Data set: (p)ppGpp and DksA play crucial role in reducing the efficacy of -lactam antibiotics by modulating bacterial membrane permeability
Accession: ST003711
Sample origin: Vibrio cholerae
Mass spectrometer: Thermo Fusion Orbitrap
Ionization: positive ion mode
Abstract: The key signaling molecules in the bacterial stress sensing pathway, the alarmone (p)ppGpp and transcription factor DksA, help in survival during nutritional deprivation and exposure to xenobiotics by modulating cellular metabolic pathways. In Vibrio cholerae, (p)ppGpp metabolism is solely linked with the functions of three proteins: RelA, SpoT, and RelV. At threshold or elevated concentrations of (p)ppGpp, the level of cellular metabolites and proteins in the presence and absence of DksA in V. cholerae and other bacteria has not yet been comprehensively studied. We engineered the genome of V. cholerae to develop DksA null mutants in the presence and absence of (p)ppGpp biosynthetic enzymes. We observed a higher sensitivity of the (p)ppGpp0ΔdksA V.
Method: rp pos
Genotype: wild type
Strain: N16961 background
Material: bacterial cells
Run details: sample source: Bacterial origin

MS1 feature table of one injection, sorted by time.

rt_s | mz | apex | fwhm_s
6 | 95.0493 | 6.0e3 | 12
13 | 115.0867 | 6.3e3 | 25
13 | 213.9227 | 6.0e3 | 21
17 | 302.1721 | 5.8e3 | 14
19 | 151.9746 | 6.2e3 | 18
20 | 112.0758 | 6.7e3 | 12
20 | 223.1604 | 6.5e3 | 14
20 | 72.9373 | 6.0e3 | 16
22 | 93.0128 | 6.9e3 | 19
22 | 164.9795 | 6.6e3 | 19
22 | 117.1023 | 6.3e3 | 11
22 | 70.0653 | 5.6e3 | 12
24 | 158.9739 | 7.8e3 | 16
24 | 521.1363 | 6.1e3 | 9
24 | 272.2666 | 5.8e3 | 19
27 | 139.9633 | 6.1e3 | 12
27 | 144.1019 | 5.7e3 | 14
27 | 166.9557 | 5.0e3 | 12
33 | 166.9863 | 4.7e4 | 5
33 | 177.0071 | 4.2e4 | 5
33 | 129.0544 | 1.0e4 | 9
36 | 184.0580 | 4.1e4 | 7
36 | 225.1826 | 3.9e4 | 14
36 | 157.0836 | 3.4e4 | 11
36 | 191.1026 | 3.0e4 | 16
36 | 153.0530 | 2.4e4 | 11
36 | 179.1054 | 2.1e4 | 21
36 | 173.0792 | 1.8e4 | 18
36 | 183.1015 | 1.8e4 | 132
42 | 193.1191 | 3.4e4 | 9
43 | 131.0339 | 2.7e4 | 9
43 | 320.1452 | 2.7e4 | 7
43 | 85.0285 | 2.4e4 | 14
43 | 284.2665 | 1.6e4 | 245
45 | 261.0581 | 3.4e4 | 7
45 | 113.0234 | 3.1e4 | 10
45 | 375.0952 | 2.2e4 | 189
45 | 199.1804 | 2.0e4 | 63
45 | 146.0812 | 1.2e4 | 477
47 | 207.0975 | 3.4e4 | 7
